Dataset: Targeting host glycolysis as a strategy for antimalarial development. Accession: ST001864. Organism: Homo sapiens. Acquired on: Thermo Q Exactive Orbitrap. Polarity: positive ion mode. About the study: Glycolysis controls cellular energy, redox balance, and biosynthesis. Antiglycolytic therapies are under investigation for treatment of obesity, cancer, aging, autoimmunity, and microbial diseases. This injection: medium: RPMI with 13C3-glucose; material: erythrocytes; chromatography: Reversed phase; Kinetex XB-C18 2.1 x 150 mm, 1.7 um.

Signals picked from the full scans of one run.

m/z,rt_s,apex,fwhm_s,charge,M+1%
221.931,59,2.8e5,3,-,-
97.512,59,2.7e5,7,-,-
136.001,59,2.7e5,4,-,-
159.017,59,2.5e5,5,-,-
262.913,59,2.4e5,4,-,-
162.974,59,2.4e5,5,-,-
91.045,59,2.4e5,4,-,-
207.986,59,2.2e5,5,-,-
161.030,59,2.2e5,3,-,-
119.988,59,2.1e5,3,-,-
177.025,59,2.1e5,3,-,-
149.030,59,2.0e5,3,-,-
143.004,59,2.0e5,5,-,-
184.970,59,2.0e5,4,-,-
203.007,59,1.9e5,4,-,-
159.014,59,1.6e5,3,-,-
79.520,59,1.4e5,8,-,-
137.998,59,1.4e5,3,-,-
89.546,59,1.3e5,3,-,-
181.988,59,1.3e5,32,-,-
186.634,59,1.2e5,3,-,-
209.934,59,9.8e4,3,-,-
77.009,59,3.3e5,5,-,-
74.033,59,3.3e5,5,-,-
80.035,59,3.1e5,7,-,-
68.983,59,3.0e5,5,-,-
85.089,59,3.0e5,7,-,-
84.038,59,2.8e5,5,-,-
120.981,59,2.8e5,5,-,-
232.923,59,2.6e5,4,-,-
137.012,59,2.6e5,5,-,-
93.603,59,2.5e5,7,-,-
249.926,59,2.5e5,4,-,-
231.971,59,2.2e5,3,-,-
174.025,59,2.2e5,5,-,-
71.532,59,2.0e5,5,-,-
273.949,59,1.8e5,3,-,-
160.046,59,1.8e5,5,-,-
186.061,59,1.7e5,4,-,-
172.046,59,1.6e5,4,-,-
92.026,59,1.5e5,3,-,-
101.532,59,1.5e5,5,-,-
116.002,59,1.5e5,10,-,-
170.066,59,1.3e5,3,-,-
160.028,59,1.1e5,3,-,-
115.012,59,1.1e5,3,-,-
183.062,59,1.0e5,3,-,-
122.547,59,1.0e5,9,-,-
74.531,60,3.6e5,5,-,-
168.445,60,2.9e5,6,-,-
257.977,60,2.5e5,4,-,-
234.961,60,2.3e5,3,-,-
91.028,60,2.3e5,8,-,-
157.170,60,2.2e5,7,-,-
98.551,60,2.2e5,5,-,-
109.020,60,2.1e5,7,-,-
74.034,60,2.0e5,4,-,-
286.958,60,1.7e5,3,-,-
102.116,60,1.4e5,6,-,-
139.018,60,1.2e5,7,-,-
103.051,60,1.1e5,3,-,-
171.044,60,9.0e4,3,-,-
164.067,61,3.6e5,5,-,-
192.062,61,2.8e5,5,-,-
158.165,61,1.6e5,7,-,-
95.546,61,1.4e5,3,-,-
245.234,61,1.3e5,3,-,-
159.149,61,1.3e5,4,-,-
213.110,61,1.0e5,11,-,-
204.220,61,1.0e5,3,-,-
112.896,61,2.1e5,5,-,-
201.072,61,1.6e5,5,-,-
123.595,61,1.6e5,9,-,-
268.960,62,3.0e5,4,-,-
318.937,62,2.9e5,4,-,-
334.912,62,1.9e5,5,-,-
402.899,62,1.6e5,4,-,-
223.054,62,1.3e5,3,-,-
470.887,62,1.1e5,3,-,-
291.976,62,1.1e5,3,-,-
273.167,62,9.4e4,3,-,-
386.925,63,1.6e5,3,-,-
418.875,63,1.2e5,3,-,-
486.861,63,1.0e5,3,-,-
350.887,63,1.0e5,3,-,-
177.996,63,8.0e4,3,-,-
185.129,63,8.0e4,4,-,-
340.932,63,3.3e5,4,-,-
492.881,63,3.1e5,5,-,-
213.146,63,2.3e5,10,-,-
408.919,63,2.3e5,4,-,-
112.087,63,2.2e5,8,-,-
220.935,63,2.1e5,5,-,-
220.931,63,2.1e5,5,-,-
129.052,63,1.8e5,13,-,-
185.115,63,1.6e5,10,-,-
628.855,63,1.5e5,3,-,-
374.877,63,1.5e5,3,-,-
476.906,63,1.4e5,3,-,-
264.844,63,1.2e5,5,-,-
